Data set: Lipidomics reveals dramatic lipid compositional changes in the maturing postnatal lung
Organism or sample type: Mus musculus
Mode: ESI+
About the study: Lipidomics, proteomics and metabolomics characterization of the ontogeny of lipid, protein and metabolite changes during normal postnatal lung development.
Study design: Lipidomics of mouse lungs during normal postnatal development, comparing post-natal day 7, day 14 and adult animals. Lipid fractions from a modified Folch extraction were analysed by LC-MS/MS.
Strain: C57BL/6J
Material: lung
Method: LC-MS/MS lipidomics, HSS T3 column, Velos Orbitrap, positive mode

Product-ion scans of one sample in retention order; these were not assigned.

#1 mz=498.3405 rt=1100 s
mz,intensity
104.110,7
105.101,3
184.048,26
185.004,9
186.010,2
479.361,100
480.260,39
480.989,2

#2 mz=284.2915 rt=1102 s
mz,intensity
166.157,9
192.980,8
212.981,9
224.000,9
224.901,38
239.085,13
243.026,9
248.180,6
266.177,100
267.052,78

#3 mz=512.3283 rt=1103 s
mz,intensity
104.106,48
184.072,100
185.076,3
198.087,2
494.320,8
512.328,21

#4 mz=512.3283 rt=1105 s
mz,intensity
183.995,29
258.051,5
453.370,4
494.328,100
495.383,11

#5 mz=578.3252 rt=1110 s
mz,intensity
184.053,5
240.145,12
322.024,27
324.072,4
462.209,7
488.297,5
518.287,57
519.247,65
560.382,100
570.074,6

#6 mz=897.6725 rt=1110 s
mz,intensity
104.107,2
184.072,3
341.267,8
342.270,9
343.273,4
400.340,73
401.343,100
402.346,57

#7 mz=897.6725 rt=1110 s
mz,intensity
342.212,2
400.313,71
401.303,100
402.292,59
496.291,5
497.311,8
498.326,6

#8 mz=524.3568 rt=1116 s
mz,intensity
104.107,10
184.072,100
185.076,21
186.076,15
506.344,2

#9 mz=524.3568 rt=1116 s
mz,intensity
184.058,97
185.030,30
186.029,21
478.337,3
496.409,4
504.388,3
506.361,100

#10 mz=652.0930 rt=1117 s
mz,intensity
142.993,3
170.970,12
496.303,11
497.319,14
633.787,4
635.003,100

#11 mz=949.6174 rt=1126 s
mz,intensity
400.301,24
437.310,30
496.371,100
550.328,21
660.875,44
773.728,82
846.468,36
896.158,46
931.696,67
940.499,22

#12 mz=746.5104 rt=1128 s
mz,intensity
184.155,20
240.146,9
353.345,5
434.344,6
496.385,5
518.354,16
685.749,5
687.514,50
728.722,28
729.556,100

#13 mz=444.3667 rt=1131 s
mz,intensity
145.002,38
247.180,13
265.197,26
269.187,8
283.246,18
290.283,25
311.180,15
367.260,65
385.254,100
426.201,9

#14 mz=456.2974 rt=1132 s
mz,intensity
99.044,4
104.106,10
169.868,3
184.072,14
284.285,3
313.271,36
314.275,29
315.278,100
336.653,4
395.241,2

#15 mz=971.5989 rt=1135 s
mz,intensity
400.409,19
450.433,2
459.341,6
496.419,4
518.273,100
519.256,4
572.426,5
910.537,78
941.636,4
953.720,2

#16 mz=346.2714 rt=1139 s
mz,intensity
93.069,57
95.085,45
105.069,37
106.889,35
113.151,35
119.084,41
121.099,35
133.101,54
184.074,43
346.276,100

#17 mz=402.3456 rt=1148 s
mz,intensity
85.032,11
85.979,4
87.003,2
239.136,5
240.141,10
241.228,6
341.255,11
342.207,74
343.190,100
384.322,3

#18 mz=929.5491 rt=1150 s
mz,intensity
415.162,6
433.230,9
476.227,100
476.943,4
538.288,3
599.240,3
807.460,38
868.474,72
886.418,7
911.527,4

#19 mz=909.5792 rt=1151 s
mz,intensity
104.107,10
184.071,16
282.275,9
283.280,7
313.271,100
314.275,86
315.278,51
394.243,7
456.289,6
891.024,6

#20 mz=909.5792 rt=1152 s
mz,intensity
313.152,10
314.219,12
315.322,8
436.251,17
437.256,21
438.280,13
454.259,71
455.236,100
456.223,64
518.296,5

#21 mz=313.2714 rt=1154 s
mz,intensity
81.091,47
95.099,42
109.078,42
123.114,35
205.068,35
239.192,97
253.115,40
257.153,100
295.205,98
313.272,65

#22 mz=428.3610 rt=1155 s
mz,intensity
266.269,19
267.266,18
270.079,28
284.201,13
285.091,18
298.147,19
318.890,28
340.970,22
368.283,62
369.259,100

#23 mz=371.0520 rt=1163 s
mz,intensity
128.987,10
147.023,10
194.987,27
259.142,29
294.922,13
311.076,17
328.940,100
353.083,32
354.177,10
354.997,13

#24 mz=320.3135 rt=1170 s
mz,intensity
107.107,36
127.155,7
151.046,8
251.175,9
260.190,18
275.275,100
277.329,7
279.220,10
302.334,33
303.086,27

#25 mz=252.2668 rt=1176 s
mz,intensity
56.062,9
95.118,12
109.078,11
179.089,14
180.129,13
194.208,9
195.190,100
196.100,10
210.124,21
234.181,22

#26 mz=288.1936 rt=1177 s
mz,intensity
106.105,100
225.129,12
226.072,11
227.185,23
228.090,18
229.079,10
231.149,10
243.259,13
270.286,31
271.127,62

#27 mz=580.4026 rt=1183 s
mz,intensity
184.052,100
258.233,34
426.456,21
439.331,21
520.326,19
522.363,50
550.577,21
562.415,71
563.338,18
571.828,15

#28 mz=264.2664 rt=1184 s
mz,intensity
95.082,6
149.099,6
150.099,5
164.161,7
176.165,5
178.144,18
204.049,75
222.974,7
246.158,100
247.180,18

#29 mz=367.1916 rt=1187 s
mz,intensity
241.125,28
255.181,38
265.231,38
269.143,21
283.211,42
297.229,30
307.204,23
311.246,30
349.178,100
350.233,22

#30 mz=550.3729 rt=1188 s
mz,intensity
104.107,5
124.999,2
184.072,100
185.076,26
186.076,18
